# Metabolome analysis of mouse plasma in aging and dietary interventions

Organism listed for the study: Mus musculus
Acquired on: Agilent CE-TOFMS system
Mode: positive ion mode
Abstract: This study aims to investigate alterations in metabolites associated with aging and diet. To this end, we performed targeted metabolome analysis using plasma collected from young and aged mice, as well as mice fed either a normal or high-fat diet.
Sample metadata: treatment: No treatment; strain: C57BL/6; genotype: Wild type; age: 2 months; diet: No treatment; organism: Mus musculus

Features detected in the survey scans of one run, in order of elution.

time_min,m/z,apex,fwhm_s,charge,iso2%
38.96,413.330,3.4e3,13,-,-
38.96,487.365,2.9e3,7,-,-
38.96,297.238,2.7e3,4,-,-
38.97,182.038,2.7e3,12,-,-
38.97,67.342,2.5e3,6,-,-
38.97,137.032,2.4e3,17,-,-
38.97,67.427,2.3e3,12,-,-
38.98,162.995,5.0e3,9,-,-
38.98,165.008,2.7e3,15,-,-
38.99,65.855,1.1e4,4,-,-
38.99,87.079,2.7e3,8,-,-
38.99,101.009,2.6e3,13,-,-
39.00,267.234,2.3e3,49,-,-
39.01,66.005,8.7e3,6,-,-
39.01,66.709,4.0e3,6,-,-
39.03,65.818,1.1e4,5,-,-
39.03,65.934,9.7e3,4,-,-
39.05,93.019,6.8e3,50,-,-
39.05,385.298,2.4e3,7,-,-
39.07,116.996,5.2e3,24,-,-
39.07,101.009,2.8e3,6,-,-
39.07,83.149,2.6e3,21,-,-
39.07,75.046,2.4e3,15,-,-
39.08,182.038,2.5e3,9,-,-
39.08,183.215,2.3e3,4,-,-
39.09,67.465,2.3e3,3,-,-
39.09,197.224,2.2e3,4,-,-
39.10,355.287,5.4e3,4,-,-
39.10,66.738,4.0e3,7,-,-
39.11,67.026,3.3e3,10,-,-
39.11,67.446,2.4e3,5,-,-
39.13,66.516,5.0e3,5,-,-
39.13,68.021,4.1e3,11,-,-
39.15,66.648,4.3e3,5,-,-
39.15,67.238,2.9e3,5,-,-
39.16,55.037,1.1e4,7,-,-
39.17,125.039,2.9e3,65,-,-
39.17,182.032,2.8e3,5,-,-
39.18,67.512,2.2e3,3,-,-
39.19,487.358,2.7e3,13,-,-
39.20,97.171,3.8e3,56,-,-
39.20,68.071,2.7e3,6,-,-
39.21,83.149,2.6e3,7,-,-
39.21,165.008,2.4e3,17,-,-
39.21,183.211,2.3e3,17,-,-
39.24,66.568,4.9e3,6,-,-
39.27,297.245,2.5e3,19,-,-
39.28,107.069,3.4e3,9,-,-
39.28,87.081,2.4e3,11,-,-
39.28,101.009,2.3e3,7,-,-
39.29,65.902,1.0e4,6,-,-
39.31,66.314,6.6e3,7,-,-
39.31,251.073,2.7e3,65,-,-
39.31,67.313,2.6e3,4,-,-
39.33,66.723,3.9e3,7,-,-
39.33,75.045,2.6e3,159,-,-
39.34,311.260,4.2e3,5,-,-
39.34,101.013,2.5e3,14,-,-
39.34,51.105,2.4e3,23,-,-
39.36,355.281,5.7e3,29,-,-
39.36,182.032,2.6e3,7,-,-
39.37,68.018,4.3e3,13,-,-
39.37,67.162,3.6e3,5,-,-
39.39,183.215,2.3e3,8,-,-
39.40,107.072,3.6e3,31,-,-
39.43,64.022,2.7e3,13,-,-
39.44,66.333,6.7e3,5,-,-
39.44,385.291,2.3e3,7,-,-
39.47,65.949,9.2e3,5,-,-
39.47,165.015,2.7e3,12,-,-
39.48,182.038,2.5e3,7,-,-
39.49,65.897,1.0e4,5,-,-
39.50,66.573,4.8e3,7,-,-
39.50,87.080,2.4e3,16,-,-
39.51,233.006,5.1e3,19,-,-
39.51,355.287,5.0e3,9,-,-
39.51,101.009,2.3e3,11,-,-
39.53,55.037,1.0e4,21,-,-
39.53,251.018,3.5e3,17,-,-
39.53,487.358,2.9e3,19,-,-
39.54,66.182,1.2e4,4,-,-
39.54,313.016,3.9e3,19,-,-
39.55,331.030,4.0e3,19,-,-
39.57,51.106,2.3e3,13,-,-
39.59,101.013,2.3e3,13,-,-
39.60,311.254,4.0e3,5,-,-
39.61,66.483,5.3e3,9,-,-
39.63,116.996,5.1e3,18,-,-
39.63,162.995,4.4e3,29,-,-
39.64,64.017,2.7e3,14,-,-
39.65,65.949,9.2e3,6,-,-
39.65,182.033,3.1e3,13,-,-
39.65,67.417,2.5e3,7,-,-
39.66,66.502,5.1e3,5,-,-
39.66,83.149,2.6e3,12,-,-
39.67,182.038,2.4e3,5,-,-
39.68,311.260,4.0e3,10,-,-
39.69,67.280,2.7e3,7,-,-
39.69,97.220,2.4e3,5,-,-
39.70,100.076,3.1e3,158,-,-
39.70,67.474,2.3e3,7,-,-
39.71,251.073,2.5e3,46,-,-
39.71,297.245,2.4e3,9,-,-
39.75,64.980,2.7e3,11,-,-
39.77,66.540,4.9e3,8,-,-
39.77,66.903,3.2e3,5,-,-
39.78,107.069,4.0e3,9,-,-
39.78,66.785,3.7e3,5,-,-
39.78,385.298,2.3e3,11,-,-
39.78,87.080,2.3e3,13,-,-
39.79,101.009,2.6e3,11,-,-
39.81,135.027,3.5e3,11,-,-
39.81,203.078,2.7e3,95,-,-
39.81,67.545,2.2e3,3,-,-
39.84,165.008,2.5e3,17,-,-
39.85,68.020,4.0e3,21,-,-
39.85,267.228,2.4e3,20,-,-
39.86,66.634,4.2e3,5,-,-
39.87,51.106,2.4e3,86,-,-
39.88,66.813,3.6e3,5,-,-
39.89,107.072,3.5e3,5,-,-
39.90,385.291,2.6e3,5,-,-
39.91,66.418,5.7e3,6,-,-
39.91,311.254,4.6e3,17,-,-
39.91,165.014,2.6e3,6,-,-
39.94,64.020,2.8e3,22,-,-
39.95,135.024,3.5e3,5,-,-
39.95,297.239,2.5e3,14,-,-
39.97,66.024,8.5e3,8,-,-
39.97,101.013,2.6e3,9,-,-
39.97,125.039,2.5e3,9,-,-
39.99,413.323,3.6e3,129,-,-
40.05,55.037,1.0e4,9,-,-
40.06,429.319,2.4e3,85,-,-
40.07,487.357,3.1e3,11,-,-
40.08,116.996,6.3e3,29,-,-
40.08,135.028,3.5e3,27,-,-
40.08,64.016,3.1e3,5,-,-
40.08,101.009,2.6e3,10,-,-
40.09,66.230,8.0e3,10,-,-
40.09,68.020,4.0e3,10,-,-
40.10,355.280,5.8e3,35,-,-
40.14,182.037,2.9e3,7,-,-
40.14,64.022,2.7e3,6,-,-
40.14,97.216,2.4e3,5,-,-
40.16,385.290,2.4e3,13,-,-
40.17,107.072,3.8e3,15,-,-
40.17,487.365,2.8e3,4,-,-
40.18,311.254,4.2e3,10,-,-
40.19,311.260,4.1e3,4,-,-
40.20,162.995,3.8e3,5,-,-
40.20,68.077,2.7e3,6,-,-
40.20,137.032,2.5e3,111,-,-
40.24,66.511,5.2e3,7,-,-
40.24,193.036,4.3e3,19,-,-
40.26,66.212,9.4e3,5,-,-
40.26,66.728,4.0e3,4,-,-
40.27,66.024,8.8e3,9,-,-
40.27,183.210,2.4e3,9,-,-
40.28,215.019,7.7e3,17,-,-
40.28,175.024,4.4e3,19,-,-
40.30,87.080,2.8e3,26,-,-
40.31,263.003,3.1e3,19,-,-
40.34,66.719,4.0e3,5,-,-
40.34,64.980,2.7e3,9,-,-
40.36,83.149,2.6e3,17,-,-
40.36,297.245,2.6e3,8,-,-
40.37,163.001,3.3e3,13,-,-
40.38,67.242,2.8e3,5,-,-
40.39,355.281,5.9e3,7,-,-
40.40,97.172,7.7e3,18,-,-
40.44,66.319,6.8e3,7,-,-
40.44,66.770,4.0e3,4,-,-
40.44,487.358,2.9e3,31,-,-
40.45,107.072,3.2e3,6,-,-
40.45,97.202,2.4e3,9,-,-
40.47,66.559,4.7e3,7,-,-
40.48,487.365,3.0e3,19,-,-
40.49,413.330,3.5e3,6,-,-
40.49,183.211,2.3e3,15,-,-
40.51,311.260,4.2e3,8,-,-
40.51,101.012,2.7e3,9,-,-
40.51,67.436,2.3e3,5,-,-
40.57,116.991,7.1e3,4,-,-
40.57,182.032,3.1e3,51,-,-
40.57,165.008,2.9e3,11,-,-
40.57,195.026,2.4e3,113,-,-
40.57,111.995,2.2e3,27,-,-
40.58,162.995,4.5e3,21,-,-
40.58,87.080,2.6e3,14,-,-
40.58,64.942,2.4e3,7,-,-
40.60,69.000,5.0e3,6,-,-
40.60,67.002,3.2e3,3,-,-
40.61,66.436,5.5e3,9,-,-
40.64,66.168,1.2e4,7,-,-
40.64,67.020,3.3e3,15,-,-
40.65,68.022,4.0e3,13,-,-
40.66,66.992,3.1e3,4,-,-
40.67,65.818,1.2e4,8,-,-
40.68,66.498,5.2e3,13,-,-
40.68,67.436,2.3e3,7,-,-
40.69,66.596,4.8e3,9,-,-
40.69,101.009,2.6e3,7,-,-
40.71,66.822,3.8e3,5,-,-
40.73,182.037,2.6e3,15,-,-
40.74,83.149,2.7e3,13,-,-
40.76,66.230,8.0e3,14,-,-
40.78,66.512,5.0e3,6,-,-
40.78,182.033,2.7e3,7,-,-
40.79,65.897,1.0e4,5,-,-
40.79,311.260,4.3e3,8,-,-
40.79,97.211,2.4e3,11,-,-
40.80,66.371,6.1e3,4,-,-
40.81,66.761,3.8e3,5,-,-
40.81,297.244,2.7e3,31,-,-
40.83,66.794,3.6e3,10,-,-
40.84,107.069,3.6e3,5,-,-
40.85,413.323,3.7e3,36,-,-
40.87,487.357,2.8e3,8,-,-
40.87,67.318,2.6e3,4,-,-
40.89,66.248,8.1e3,7,-,-
40.89,311.254,4.5e3,26,-,-
40.90,267.234,2.2e3,27,-,-
40.93,116.996,5.5e3,11,-,-
40.93,162.995,3.8e3,7,-,-
40.94,75.081,6.2e3,174,-,-
40.94,66.582,4.6e3,5,-,-
40.94,67.521,2.2e3,5,-,-
40.95,66.024,8.5e3,9,-,-
40.95,487.365,2.9e3,15,-,-
40.96,66.766,3.8e3,5,-,-
40.96,64.975,2.7e3,5,-,-
40.96,87.079,2.7e3,20,-,-
40.97,55.037,1.1e4,7,-,-
40.99,66.648,4.5e3,12,-,-
40.99,311.260,4.3e3,13,-,-
40.99,67.346,2.6e3,4,-,-
41.01,183.215,2.5e3,25,-,-
41.01,385.290,2.5e3,16,-,-
41.03,66.935,3.1e3,5,-,-
41.04,68.019,3.7e3,14,-,-
41.04,67.276,2.8e3,8,-,-
41.05,165.008,2.7e3,14,-,-
41.05,67.238,2.7e3,6,-,-
41.05,297.238,2.4e3,6,-,-
41.07,66.019,8.6e3,4,-,-
41.10,101.011,2.7e3,25,-,-
41.11,182.038,2.8e3,18,-,-
41.13,66.375,6.4e3,13,-,-
41.14,66.479,5.4e3,7,-,-
41.14,267.228,2.4e3,7,-,-
41.15,67.493,2.2e3,5,-,-
41.16,68.022,4.3e3,41,-,-
41.17,183.210,2.4e3,19,-,-
41.18,297.245,2.9e3,9,-,-
41.18,101.009,2.3e3,7,-,-
41.19,116.996,5.7e3,7,-,-
41.20,97.172,5.3e3,45,-,-
41.20,97.202,3.4e3,5,-,-
41.20,83.149,2.5e3,19,-,-
41.20,165.014,2.5e3,7,-,-
41.20,267.234,2.3e3,11,-,-
41.21,66.182,1.2e4,8,-,-
41.21,311.254,4.8e3,17,-,-
41.21,67.025,3.2e3,9,-,-
41.23,87.080,2.5e3,9,-,-
41.23,51.106,2.3e3,5,-,-
41.24,55.037,1.0e4,17,-,-
41.24,67.446,2.4e3,5,-,-
41.28,69.000,4.9e3,9,-,-
41.30,107.069,3.4e3,8,-,-
41.30,67.417,2.3e3,9,-,-
41.30,64.942,2.2e3,7,-,-
41.33,195.026,2.3e3,31,-,-
41.34,116.986,5.3e3,5,-,-
41.35,66.314,6.7e3,5,-,-
41.38,64.980,2.7e3,4,-,-
41.39,165.008,3.0e3,16,-,-
41.39,67.285,2.6e3,7,-,-
41.40,311.254,4.5e3,6,-,-
41.40,66.719,4.0e3,4,-,-
41.40,68.071,2.6e3,15,-,-
41.40,182.037,2.6e3,5,-,-
41.43,67.180,3.3e3,9,-,-
41.45,55.037,1.0e4,6,-,-
41.45,66.827,3.5e3,5,-,-
41.48,385.297,2.4e3,38,-,-
41.50,487.357,2.6e3,3,-,-
41.51,165.015,2.6e3,7,-,-
41.53,66.917,3.6e3,7,-,-
41.53,83.149,2.5e3,7,-,-
41.54,116.996,5.6e3,16,-,-
41.54,101.009,2.5e3,9,-,-
41.55,487.365,3.0e3,11,-,-
41.60,64.016,2.9e3,5,-,-
41.61,311.254,5.0e3,6,-,-
41.64,66.893,3.5e3,3,-,-
41.64,413.330,3.0e3,7,-,-
41.65,165.008,2.4e3,9,-,-
41.67,66.879,3.5e3,5,-,-
41.67,66.987,3.1e3,5,-,-
41.68,65.925,9.5e3,7,-,-
41.68,64.979,2.7e3,7,-,-
41.70,67.257,2.7e3,5,-,-
41.71,67.162,3.3e3,8,-,-
41.74,83.149,2.7e3,3,-,-
41.74,67.493,2.2e3,7,-,-
41.75,66.277,7.3e3,7,-,-
41.76,66.028,8.2e3,9,-,-
41.76,182.038,2.7e3,13,-,-
41.76,101.009,2.6e3,10,-,-
41.76,267.228,2.3e3,11,-,-
41.78,487.358,2.9e3,9,-,-
41.78,67.242,2.8e3,12,-,-
41.80,311.254,4.5e3,9,-,-
41.80,67.408,2.5e3,5,-,-
41.80,385.290,2.4e3,5,-,-
41.81,68.019,4.3e3,9,-,-
41.83,66.230,1.2e4,27,-,-
41.85,413.322,3.6e3,14,-,-
41.85,64.923,2.3e3,6,-,-
41.87,355.287,5.5e3,5,-,-
41.87,311.260,4.1e3,5,-,-
41.90,135.024,3.7e3,7,-,-
41.93,64.016,3.0e3,4,-,-
